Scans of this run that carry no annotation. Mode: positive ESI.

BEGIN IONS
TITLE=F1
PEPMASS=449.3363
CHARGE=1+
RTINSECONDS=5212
142.1758 14
179.0586 15
290.2614 15
291.2243 17
309.1726 12
375.4553 12
389.1223 50
390.3616 14
391.1903 28
406.1017 14
407.2545 16
431.3134 100
432.2823 30
440.0179 16
END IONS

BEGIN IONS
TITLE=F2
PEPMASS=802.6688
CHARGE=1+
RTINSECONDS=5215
183.9773 100
742.3792 4
743.5328 4
759.6654 5
784.6656 14
785.6073 5
END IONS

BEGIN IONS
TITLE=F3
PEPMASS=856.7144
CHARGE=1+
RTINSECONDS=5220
184.0135 100
797.6865 4
838.6498 7
END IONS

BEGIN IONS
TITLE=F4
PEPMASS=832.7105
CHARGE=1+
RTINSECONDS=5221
183.9931 100
185.0369 10
186.1232 5
745.6277 9
772.6694 7
774.8218 6
814.5166 12
815.5614 6
END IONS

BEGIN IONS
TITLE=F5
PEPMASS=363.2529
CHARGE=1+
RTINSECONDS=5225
99.0940 28
149.0259 20
195.2230 10
247.0746 100
265.1765 31
303.0683 90
304.0244 18
305.1225 41
307.2621 20
317.3184 16
319.2813 12
321.1945 13
345.1851 70
346.2407 13
END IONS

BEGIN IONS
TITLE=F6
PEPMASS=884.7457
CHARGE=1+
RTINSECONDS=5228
183.9947 100
601.5992 4
701.8068 5
824.7521 5
825.8057 4
865.9524 7
866.7628 12
867.6121 5
END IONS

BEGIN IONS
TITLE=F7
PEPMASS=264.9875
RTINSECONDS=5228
221.9925 8
222.9764 100
223.9780 52
224.9787 17
264.9868 52
END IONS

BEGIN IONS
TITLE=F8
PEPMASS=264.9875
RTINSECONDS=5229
135.0945 8
163.1731 6
165.1843 7
177.1714 6
205.1538 23
207.1175 11
209.2196 6
219.0907 12
221.0932 9
222.9879 9
229.2403 7
237.1693 9
246.2147 13
247.1479 100
END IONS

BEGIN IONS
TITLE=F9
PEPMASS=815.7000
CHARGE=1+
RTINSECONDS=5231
184.0226 100
185.2304 7
559.4568 46
573.6869 12
587.4063 6
629.8583 7
741.6292 6
755.5900 35
756.8295 6
772.7273 6
783.6671 6
797.8441 65
798.8016 20
801.8074 8
END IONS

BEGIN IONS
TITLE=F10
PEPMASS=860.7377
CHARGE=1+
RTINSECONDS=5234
183.9964 100
184.9827 28
186.0822 7
578.3789 6
605.6039 8
675.8414 9
714.6514 7
716.6156 7
773.5063 7
801.7639 25
814.8052 7
842.6626 39
843.5027 30
844.1158 10
END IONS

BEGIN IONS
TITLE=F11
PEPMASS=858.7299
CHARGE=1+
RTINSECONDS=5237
184.0161 100
840.9690 5
END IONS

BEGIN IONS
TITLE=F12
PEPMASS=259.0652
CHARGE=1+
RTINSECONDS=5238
135.0981 10
163.1106 9
175.1342 16
185.1427 9
199.1310 25
200.0902 7
201.1116 9
213.1817 8
217.0375 28
227.0828 9
231.1308 15
240.2326 16
241.2283 54
259.0684 100
END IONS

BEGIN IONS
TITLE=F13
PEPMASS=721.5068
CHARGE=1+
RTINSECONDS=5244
184.1170 100
185.1156 8
465.2075 8
567.0747 7
593.4891 10
595.4473 8
631.4151 9
636.1340 10
641.4355 7
647.2814 6
661.5087 30
703.1465 33
704.0052 14
713.3574 6
END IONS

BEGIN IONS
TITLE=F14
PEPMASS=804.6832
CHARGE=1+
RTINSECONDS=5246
183.9673 100
185.0522 7
186.0814 4
548.3118 4
566.4335 7
591.2812 6
619.5731 6
663.5750 5
745.0485 9
745.6729 6
761.6982 8
786.5201 24
787.5509 21
END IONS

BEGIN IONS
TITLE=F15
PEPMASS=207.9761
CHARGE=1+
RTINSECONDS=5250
138.1176 33
148.1249 25
151.0018 14
161.1115 18
163.1874 24
165.0658 18
190.1986 57
191.0108 100
192.1126 32
END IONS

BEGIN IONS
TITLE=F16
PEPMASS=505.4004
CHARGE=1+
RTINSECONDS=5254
399.1858 6
417.4025 8
419.9987 7
431.3560 10
445.2336 29
445.9614 6
447.1427 21
459.3190 7
462.2848 6
463.7727 7
487.4550 100
488.3857 33
496.3021 7
496.9211 11
END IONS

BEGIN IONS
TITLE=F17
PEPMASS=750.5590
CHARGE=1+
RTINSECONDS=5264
184.0729 100
185.0765 22
186.0774 7
316.9016 5
387.2902 7
398.9933 10
399.9948 6
400.9975 18
END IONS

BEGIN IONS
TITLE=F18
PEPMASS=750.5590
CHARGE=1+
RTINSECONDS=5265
184.0636 100
185.0200 25
562.4016 22
661.4215 31
664.7610 22
665.4288 23
690.1846 73
691.9424 90
692.6813 32
706.5629 22
707.5707 47
731.7347 52
732.7087 74
734.0302 21
END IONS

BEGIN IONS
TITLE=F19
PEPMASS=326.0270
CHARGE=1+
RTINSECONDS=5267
265.0359 6
265.9579 100
266.9705 36
307.2693 7
308.1930 7
309.1701 4
END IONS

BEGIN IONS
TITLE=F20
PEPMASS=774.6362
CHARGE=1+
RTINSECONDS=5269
184.0181 100
731.6427 9
756.4999 7
757.4125 5
END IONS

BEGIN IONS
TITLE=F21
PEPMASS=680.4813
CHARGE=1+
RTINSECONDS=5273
478.1364 21
486.2119 17
492.3998 14
595.2800 17
605.2507 19
606.5046 26
620.2406 33
622.1227 17
624.5706 34
636.0670 21
645.5576 19
662.3712 100
663.4744 51
671.1581 38
END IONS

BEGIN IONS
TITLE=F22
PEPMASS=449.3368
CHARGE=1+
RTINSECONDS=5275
141.1261 11
142.1030 9
289.1214 10
291.2665 17
364.3767 9
365.3790 9
389.1288 54
390.0241 17
391.1478 48
405.9248 13
408.2315 9
431.2366 100
432.3495 21
433.2548 13
END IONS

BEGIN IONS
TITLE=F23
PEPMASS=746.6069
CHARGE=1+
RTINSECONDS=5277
183.9909 100
547.3317 14
605.6044 9
686.2919 4
703.5745 12
727.8669 6
728.6902 13
729.6155 13
END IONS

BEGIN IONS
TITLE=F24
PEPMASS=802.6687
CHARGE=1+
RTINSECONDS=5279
183.9889 100
743.6010 5
744.7405 5
745.8706 4
759.6340 8
766.5347 5
770.3130 4
784.5719 15
793.7812 5
END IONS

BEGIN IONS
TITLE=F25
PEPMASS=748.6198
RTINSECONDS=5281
183.9890 100
184.9532 10
364.2222 5
607.5447 4
627.7263 5
663.2837 5
687.6713 6
688.3927 12
690.0764 9
730.2496 30
731.7715 4
END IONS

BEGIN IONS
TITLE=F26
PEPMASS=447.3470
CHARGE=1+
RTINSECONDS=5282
141.0757 60
289.1358 100
307.2463 23
389.2070 5
429.2998 13
430.2853 5
END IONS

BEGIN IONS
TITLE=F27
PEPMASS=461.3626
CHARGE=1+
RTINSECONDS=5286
155.1511 17
289.0856 38
303.2558 14
376.1418 13
401.2085 49
403.3006 41
415.2825 9
419.3495 16
420.1070 11
443.2386 100
444.2256 43
445.3234 13
452.3712 34
459.2913 17
END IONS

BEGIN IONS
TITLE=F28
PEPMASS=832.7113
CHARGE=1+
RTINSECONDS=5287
184.0088 100
185.0203 6
355.1070 4
745.5793 4
772.7069 9
773.6492 4
814.5981 14
815.7312 6
END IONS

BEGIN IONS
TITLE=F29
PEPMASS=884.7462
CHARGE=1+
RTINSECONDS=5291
184.0293 100
602.6428 5
800.0840 5
823.8816 4
824.7484 6
826.8353 5
866.3306 8
867.4800 10
END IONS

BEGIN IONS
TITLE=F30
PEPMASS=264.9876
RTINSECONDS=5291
221.9924 8
222.9764 100
223.9779 55
224.9786 19
264.9867 53
END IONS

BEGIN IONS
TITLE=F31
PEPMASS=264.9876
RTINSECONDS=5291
115.1485 7
180.9901 25
204.1632 12
205.0738 17
207.2602 34
218.9944 18
221.1207 29
223.1660 23
229.1722 27
236.1718 9
237.1526 18
246.2036 29
247.0970 100
248.0569 37
END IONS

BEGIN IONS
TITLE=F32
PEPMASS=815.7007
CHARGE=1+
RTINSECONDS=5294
184.0247 39
185.1305 3
559.5623 11
573.3281 3
669.8046 4
730.6005 5
745.5605 3
755.4445 4
756.4917 3
757.4191 3
789.0275 3
797.6842 20
798.7292 10
815.7059 100
END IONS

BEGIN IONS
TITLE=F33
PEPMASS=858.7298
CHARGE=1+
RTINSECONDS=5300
183.9380 100
185.0048 5
840.8157 5
858.7274 17
END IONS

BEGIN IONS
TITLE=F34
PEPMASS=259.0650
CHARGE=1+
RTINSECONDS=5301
152.0363 19
157.0095 21
159.0506 34
163.0283 17
165.1084 21
169.0918 16
199.0987 81
199.9987 16
201.0836 18
217.0522 67
230.2646 32
240.0542 21
241.1586 100
242.1664 57
END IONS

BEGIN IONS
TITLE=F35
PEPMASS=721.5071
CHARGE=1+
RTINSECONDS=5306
133.0858 20
165.0911 4
177.1115 4
184.0729 100
185.0766 20
186.0780 6
247.2054 9
291.2316 14
END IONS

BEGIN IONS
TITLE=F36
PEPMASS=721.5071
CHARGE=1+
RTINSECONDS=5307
184.0793 13
291.1994 5
637.0386 7
661.8763 7
663.7725 10
690.2916 7
692.8405 4
703.7826 8
704.5953 18
705.5619 100
END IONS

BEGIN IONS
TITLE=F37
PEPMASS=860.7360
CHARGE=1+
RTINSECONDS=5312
184.0240 100
184.9727 24
186.1489 8
478.4399 8
577.6689 8
578.4225 9
600.8106 9
756.9923 8
800.4120 18
802.1505 13
820.7960 7
842.3480 8
842.9506 27
843.8551 23
END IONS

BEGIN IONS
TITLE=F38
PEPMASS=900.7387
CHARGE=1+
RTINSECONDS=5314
183.9777 100
492.5242 17
599.5832 23
601.5431 62
603.6667 37
621.6289 18
812.8192 14
840.6284 36
841.7540 86
842.7288 15
857.9791 15
881.9800 34
882.7002 51
883.6919 79
END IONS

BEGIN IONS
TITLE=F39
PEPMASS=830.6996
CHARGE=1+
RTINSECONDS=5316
184.0054 100
812.9346 6
END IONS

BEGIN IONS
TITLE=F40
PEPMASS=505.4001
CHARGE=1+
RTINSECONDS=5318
220.9776 6
411.2219 7
417.3474 6
445.3501 37
446.1938 16
447.2903 26
448.2001 6
459.2052 7
469.2726 14
477.2803 8
487.3372 100
488.2788 47
496.7325 41
497.4333 6
END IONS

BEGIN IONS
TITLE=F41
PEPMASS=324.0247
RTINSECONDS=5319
250.1630 5
263.9774 100
264.9832 53
277.2663 9
280.0471 5
288.1176 8
296.2509 4
305.2772 22
306.3255 19
END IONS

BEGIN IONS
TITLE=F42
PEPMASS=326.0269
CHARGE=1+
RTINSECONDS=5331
223.9778 6
224.9785 33
266.0053 41
266.9890 100
END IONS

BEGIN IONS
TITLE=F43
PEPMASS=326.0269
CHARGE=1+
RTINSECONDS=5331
265.0306 5
265.9864 100
266.9661 34
308.2597 8
END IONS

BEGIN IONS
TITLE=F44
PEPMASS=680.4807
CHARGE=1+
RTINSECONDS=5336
207.1692 9
235.1949 9
258.1608 10
443.7103 9
559.4548 9
578.4143 13
595.0453 30
620.3118 18
622.1111 32
624.4594 48
636.4446 19
637.2700 9
662.3677 90
663.4338 100
END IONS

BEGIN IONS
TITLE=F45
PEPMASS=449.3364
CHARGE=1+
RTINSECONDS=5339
141.0152 10
179.0828 10
291.1726 31
293.1972 10
333.2547 8
389.0502 85
390.3321 21
391.0705 47
405.2282 13
406.2190 15
413.3560 9
431.3136 100
432.2866 57
433.1490 11
END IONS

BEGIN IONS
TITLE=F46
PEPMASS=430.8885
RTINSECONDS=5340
208.9007 11
210.9709 5
318.9203 50
320.8800 100
413.2392 5
END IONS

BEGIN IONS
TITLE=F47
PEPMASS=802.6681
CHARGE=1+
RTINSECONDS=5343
183.9800 100
742.8484 11
759.5543 9
784.2920 8
785.2043 20
END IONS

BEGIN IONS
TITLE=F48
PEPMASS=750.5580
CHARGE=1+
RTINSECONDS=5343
184.0729 100
185.0766 22
186.0773 4
387.2881 6
398.9946 10
399.9948 7
400.9971 19
END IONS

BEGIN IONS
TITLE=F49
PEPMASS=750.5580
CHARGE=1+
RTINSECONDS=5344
184.0679 98
364.3025 27
390.3557 26
647.8979 18
688.8181 24
690.2133 65
692.0685 86
706.5100 21
707.5253 34
713.8652 19
731.8604 31
732.6600 100
733.6400 21
741.7019 19
END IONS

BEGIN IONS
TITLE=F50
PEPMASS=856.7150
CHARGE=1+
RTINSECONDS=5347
184.0179 100
592.6670 5
797.6904 8
END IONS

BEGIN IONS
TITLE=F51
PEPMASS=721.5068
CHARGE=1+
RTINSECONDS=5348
183.9813 100
351.3801 9
533.5203 12
595.5526 12
599.8854 9
660.9976 13
661.6512 37
663.3870 19
676.7227 11
678.3601 11
685.2905 11
691.2902 9
702.7250 37
703.4933 42
END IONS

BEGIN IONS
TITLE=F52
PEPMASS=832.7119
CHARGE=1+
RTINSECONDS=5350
183.9715 100
185.0871 9
576.6709 12
594.5018 5
745.4929 8
772.4708 9
773.6272 9
774.5836 6
814.7548 22
815.6554 7
END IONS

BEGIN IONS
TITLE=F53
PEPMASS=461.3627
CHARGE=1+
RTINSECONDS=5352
141.0627 9
155.1860 5
289.1953 11
307.2457 8
321.1393 6
349.4322 5
401.2426 20
403.2690 13
419.2426 7
443.3238 38
444.2769 29
452.3680 9
459.3122 6
461.3691 100
END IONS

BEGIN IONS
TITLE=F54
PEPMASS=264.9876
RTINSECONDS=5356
221.9924 9
222.9763 100
223.9779 45
224.9786 14
247.9717 5
264.9867 77
END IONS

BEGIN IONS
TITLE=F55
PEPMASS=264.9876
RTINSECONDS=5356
149.1252 8
151.1341 7
177.0830 7
181.0500 17
205.0337 9
207.0265 18
209.0836 8
219.1510 14
223.1385 11
229.2056 16
237.0416 7
246.2210 21
247.1409 100
248.1689 9
END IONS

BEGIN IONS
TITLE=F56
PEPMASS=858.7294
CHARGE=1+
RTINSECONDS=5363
183.9793 100
841.5709 7
END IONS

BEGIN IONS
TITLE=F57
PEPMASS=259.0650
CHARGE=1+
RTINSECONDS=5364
156.9908 22
175.1676 11
181.1687 11
185.0359 15
198.0771 11
199.1526 38
201.1663 15
213.1828 29
216.2026 13
217.0993 59
223.1992 9
231.2368 10
241.1563 100
242.1420 21
END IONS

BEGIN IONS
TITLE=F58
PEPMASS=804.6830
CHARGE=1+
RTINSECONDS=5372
183.9543 100
185.1178 6
186.1192 4
591.4930 16
663.5337 5
742.6519 4
743.9985 5
745.4795 12
746.8868 6
761.6473 16
772.7069 7
786.5885 29
787.5846 21
END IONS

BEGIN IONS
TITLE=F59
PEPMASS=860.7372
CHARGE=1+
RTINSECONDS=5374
184.0209 100
185.0706 30
773.6600 24
776.6971 12
778.5662 8
800.1836 10
801.6907 12
802.7778 13
818.3295 10
824.5298 11
838.7673 10
842.6018 50
843.6611 40
851.4587 8
END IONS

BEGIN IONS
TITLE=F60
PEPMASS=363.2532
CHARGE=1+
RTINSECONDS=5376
99.1109 32
149.0123 24
195.1209 9
247.0200 100
265.1742 21
277.9966 8
302.9942 72
303.9685 11
305.1445 29
307.1747 10
319.1353 12
321.1931 12
345.2258 65
346.1647 9
END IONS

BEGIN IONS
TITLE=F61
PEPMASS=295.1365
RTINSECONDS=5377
137.0439 5
157.1032 5
179.2093 8
193.0923 6
221.1980 6
233.2755 9
235.1338 28
237.0811 17
239.2360 6
249.2097 12
253.2636 9
259.1195 8
277.2020 100
278.1681 16
END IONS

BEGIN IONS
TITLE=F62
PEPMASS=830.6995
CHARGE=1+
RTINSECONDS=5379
183.9893 100
574.8275 5
770.9824 7
812.8738 9
END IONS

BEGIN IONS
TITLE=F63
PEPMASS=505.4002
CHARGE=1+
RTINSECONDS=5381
221.0618 6
375.2110 7
387.3672 8
431.5117 7
445.1143 40
446.1225 13
447.2899 20
463.2380 15
469.3222 12
470.2610 9
487.4102 100
488.3529 45
496.3081 11
496.9646 15
END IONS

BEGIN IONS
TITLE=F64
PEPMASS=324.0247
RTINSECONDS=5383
263.9778 100
264.9285 52
278.2840 4
281.3086 6
289.2925 6
305.2861 19
306.3150 19
307.1268 5
END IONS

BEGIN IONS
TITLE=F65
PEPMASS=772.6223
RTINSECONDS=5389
184.0231 100
504.3376 8
631.5870 5
649.5638 5
712.6888 6
713.5912 15
729.5454 12
736.6613 5
754.5334 30
755.5939 11
763.9316 5
END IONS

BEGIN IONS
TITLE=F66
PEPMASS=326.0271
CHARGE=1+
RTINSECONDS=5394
223.9779 6
224.9786 31
266.0055 42
266.9891 100
END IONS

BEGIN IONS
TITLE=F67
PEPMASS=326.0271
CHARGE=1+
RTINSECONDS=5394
264.9676 8
265.9840 100
266.9949 33
307.1824 10
308.2123 9
END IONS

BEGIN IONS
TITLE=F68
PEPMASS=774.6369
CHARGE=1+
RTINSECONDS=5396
183.9732 100
633.7188 4
731.8010 16
756.0931 8
757.4210 12
END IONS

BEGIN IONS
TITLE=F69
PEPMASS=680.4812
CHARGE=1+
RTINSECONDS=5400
385.1263 14
424.2629 15
568.3658 13
584.3052 27
595.0153 40
620.3368 29
621.8828 20
622.8129 37
624.5273 37
635.2822 13
636.3027 12
638.7023 14
662.5380 100
663.5944 50
END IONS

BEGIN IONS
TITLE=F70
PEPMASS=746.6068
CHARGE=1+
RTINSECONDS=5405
183.9907 100
547.4963 10
605.6064 9
661.2228 5
686.5261 6
703.5255 6
727.8359 6
728.6938 11
729.6547 9
END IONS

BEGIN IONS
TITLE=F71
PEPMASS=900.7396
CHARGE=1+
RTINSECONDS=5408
184.0958 86
597.5956 13
601.6429 48
603.7089 38
621.5643 63
644.7903 13
840.4152 17
841.6450 56
842.6128 32
856.6980 16
863.3861 12
882.6543 100
883.9325 70
896.2040 12
END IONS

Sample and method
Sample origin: Homo sapiens
Acquired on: LTQ Orbitrap Velos
Treatment: pandemic H1N1 influenza virus (Cal04)
Method: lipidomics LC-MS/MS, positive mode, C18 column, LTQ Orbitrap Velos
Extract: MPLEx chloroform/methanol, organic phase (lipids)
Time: 36 h
Strain: Calu-3
Material: cultured lung cells, lipid extract
Dataset: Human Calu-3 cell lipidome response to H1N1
